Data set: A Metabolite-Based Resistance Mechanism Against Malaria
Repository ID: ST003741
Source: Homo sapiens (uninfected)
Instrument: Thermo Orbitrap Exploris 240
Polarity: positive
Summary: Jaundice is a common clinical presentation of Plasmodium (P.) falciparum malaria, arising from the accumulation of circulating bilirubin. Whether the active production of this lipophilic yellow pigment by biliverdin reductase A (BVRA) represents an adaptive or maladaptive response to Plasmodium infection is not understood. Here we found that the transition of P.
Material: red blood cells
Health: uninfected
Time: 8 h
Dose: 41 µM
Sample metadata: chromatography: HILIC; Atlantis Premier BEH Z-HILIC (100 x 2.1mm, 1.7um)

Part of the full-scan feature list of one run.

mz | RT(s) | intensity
292.017 | 581 | 1.0e5
82.032 | 581 | 9.0e4
79.478 | 581 | 5.1e5
503.200 | 581 | 4.3e5
99.091 | 581 | 4.1e5
119.302 | 581 | 2.4e5
481.195 | 581 | 2.1e5
99.090 | 581 | 1.8e5
242.098 | 581 | 1.5e5
298.162 | 581 | 1.2e5
625.212 | 581 | 1.1e5
768.213 | 582 | 4.9e5
186.981 | 582 | 2.5e5
297.021 | 582 | 2.0e5
761.363 | 582 | 1.3e5
79.590 | 582 | 1.1e5
536.118 | 583 | 4.1e5
539.117 | 583 | 2.9e5
541.114 | 583 | 2.3e5
83.060 | 583 | 2.1e5
615.226 | 583 | 1.9e5
543.112 | 583 | 1.3e5
745.772 | 584 | 5.3e5
865.820 | 584 | 2.9e5
239.130 | 584 | 2.2e5
239.077 | 584 | 2.0e5
237.090 | 584 | 1.3e5
258.109 | 585 | 4.0e5
748.275 | 585 | 3.3e5
521.241 | 585 | 3.0e5
302.114 | 585 | 2.4e5
194.117 | 585 | 2.2e5
522.262 | 585 | 1.4e5
277.051 | 585 | 1.4e5
262.085 | 585 | 9.7e4
247.128 | 585 | 8.8e4
556.103 | 586 | 1.3e5
146.081 | 586 | 6.0e4
283.069 | 587 | 4.4e5
521.168 | 587 | 4.3e5
299.043 | 587 | 3.2e5
88.075 | 587 | 2.6e5
537.142 | 587 | 2.5e5
298.154 | 587 | 1.6e5
132.076 | 587 | 1.4e5
139.988 | 587 | 6.1e4
253.263 | 587 | 5.8e4
424.363 | 587 | 5.7e4
317.007 | 587 | 4.7e4
129.102 | 588 | 2.1e5
280.187 | 588 | 1.8e5
406.131 | 588 | 1.0e5
616.175 | 588 | 7.0e4
482.404 | 588 | 5.7e4
422.105 | 588 | 4.8e4
130.159 | 589 | 3.8e5
230.078 | 589 | 7.4e4
70.065 | 589 | 6.3e4
277.104 | 589 | 6.1e4
74.095 | 590 | 9.3e4
374.301 | 590 | 5.5e4
204.123 | 590 | 4.6e4
194.117 | 591 | 4.4e5
113.107 | 592 | 4.2e5
132.102 | 592 | 3.2e5
189.052 | 592 | 4.9e4
118.086 | 593 | 5.0e5
146.165 | 593 | 4.1e5
76.039 | 593 | 3.1e5
129.102 | 593 | 2.1e5
203.223 | 593 | 1.8e5
417.222 | 593 | 1.3e5
217.104 | 593 | 9.7e4
368.219 | 593 | 9.5e4
95.060 | 593 | 6.1e4
192.123 | 593 | 5.7e4
237.076 | 593 | 5.0e4
247.108 | 593 | 3.2e5
86.096 | 593 | 9.6e4
257.172 | 593 | 7.0e4
221.103 | 593 | 5.2e4
176.128 | 594 | 5.2e4
154.134 | 595 | 3.9e5
162.112 | 595 | 1.9e5
472.239 | 595 | 7.7e4
271.981 | 595 | 5.5e4
419.713 | 595 | 4.8e4
198.128 | 596 | 1.5e5
147.072 | 596 | 1.3e5
147.081 | 596 | 6.6e4
262.128 | 596 | 6.1e4
207.014 | 597 | 2.2e5
245.993 | 597 | 1.1e5
244.022 | 597 | 9.1e4
375.065 | 597 | 6.4e4
109.076 | 597 | 5.5e4
371.046 | 598 | 1.6e5
147.072 | 598 | 1.4e5
359.091 | 598 | 1.3e5
198.118 | 598 | 9.6e4
395.239 | 598 | 7.2e4
162.076 | 598 | 6.8e4
540.095 | 598 | 6.7e4
527.141 | 598 | 5.9e4
95.060 | 598 | 5.4e4
225.126 | 599 | 3.4e5
101.071 | 599 | 2.2e5
315.127 | 599 | 1.9e5
372.044 | 599 | 1.9e5
385.175 | 599 | 1.8e5
349.065 | 599 | 1.7e5
477.161 | 599 | 1.6e5
514.107 | 599 | 1.6e5
152.031 | 599 | 1.5e5
331.092 | 599 | 1.4e5
346.056 | 599 | 1.3e5
495.133 | 599 | 1.2e5
496.131 | 599 | 1.2e5
682.158 | 599 | 9.5e4
167.021 | 599 | 9.0e4
499.143 | 599 | 8.7e4
293.084 | 599 | 7.7e4
213.136 | 599 | 6.6e4
380.190 | 599 | 6.4e4
638.194 | 599 | 5.9e4
685.166 | 599 | 5.7e4
409.255 | 599 | 5.6e4
388.018 | 599 | 5.3e4
521.124 | 599 | 5.1e4
505.159 | 599 | 5.1e4
387.021 | 599 | 4.9e4
249.001 | 599 | 4.8e4
539.097 | 599 | 4.7e4
231.028 | 599 | 4.7e4
290.965 | 599 | 4.4e4
517.115 | 599 | 4.3e4
293.145 | 599 | 4.3e4
148.073 | 600 | 2.1e5
252.144 | 600 | 1.9e5
492.125 | 600 | 1.8e5
350.062 | 600 | 1.6e5
151.047 | 600 | 1.5e5
337.109 | 600 | 1.2e5
503.173 | 600 | 1.1e5
518.113 | 600 | 8.6e4
153.066 | 600 | 8.6e4
373.042 | 600 | 7.6e4
191.113 | 600 | 6.9e4
167.012 | 601 | 1.9e5
245.020 | 601 | 1.2e5
270.192 | 601 | 8.8e4
185.164 | 601 | 6.4e4
226.050 | 601 | 5.6e4
233.078 | 602 | 6.6e4
102.127 | 603 | 1.9e5
353.074 | 603 | 4.4e4
143.154 | 604 | 9.1e4
417.221 | 604 | 6.7e4
408.368 | 604 | 4.7e4
75.100 | 605 | 5.3e5
184.985 | 605 | 4.6e5
72.081 | 605 | 2.6e5
69.045 | 606 | 8.2e4
130.159 | 607 | 4.0e5
75.093 | 608 | 5.1e4
177.024 | 609 | 2.4e5
191.139 | 611 | 1.7e5
192.998 | 611 | 1.3e5
231.977 | 611 | 4.2e4
90.055 | 612 | 2.0e5
87.055 | 612 | 1.7e5
237.083 | 612 | 1.2e5
238.077 | 612 | 9.0e4
321.033 | 612 | 6.4e4
343.015 | 612 | 6.2e4
134.117 | 612 | 6.2e4
322.031 | 612 | 5.9e4
303.061 | 612 | 5.9e4
198.129 | 612 | 4.8e4
291.014 | 612 | 4.4e4
284.106 | 613 | 1.2e5
331.060 | 613 | 6.9e4
344.013 | 613 | 6.3e4
318.025 | 613 | 6.2e4
198.119 | 613 | 5.1e4
132.102 | 614 | 3.0e5
247.108 | 614 | 1.5e5
210.196 | 614 | 1.0e5
252.144 | 614 | 6.6e4
104.107 | 614 | 5.6e4
198.117 | 614 | 5.3e4
231.004 | 614 | 4.4e4
263.082 | 615 | 4.4e5
194.117 | 615 | 4.2e5
184.180 | 615 | 2.6e5
182.165 | 615 | 2.0e5
110.057 | 615 | 1.5e5
114.091 | 615 | 1.4e5
88.039 | 615 | 5.0e4
294.023 | 615 | 4.6e4
